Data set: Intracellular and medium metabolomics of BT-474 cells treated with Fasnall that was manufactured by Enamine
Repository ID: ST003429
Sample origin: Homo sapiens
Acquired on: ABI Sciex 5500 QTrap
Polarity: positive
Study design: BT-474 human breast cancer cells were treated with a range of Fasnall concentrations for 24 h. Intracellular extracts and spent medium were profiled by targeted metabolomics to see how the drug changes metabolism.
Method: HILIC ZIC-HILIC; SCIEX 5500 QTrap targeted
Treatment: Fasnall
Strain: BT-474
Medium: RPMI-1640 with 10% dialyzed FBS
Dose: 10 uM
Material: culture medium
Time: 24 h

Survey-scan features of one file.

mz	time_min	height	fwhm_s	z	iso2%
86.096	3.69	7.6e4	11	-	-
456.800	4.11	1.4e3	3	-	-
69.070	4.36	6.9e6	12	-	-
86.096	4.39	7.2e6	12	-	-
122.027	6.16	8.3e4	17	-	-
90.055	6.37	3.7e6	9	-	-
76.039	6.91	6.1e5	10	-	-
122.027	7.66	8.9e4	61	-	-
60.080	10.10	2.0e6	17	-	-
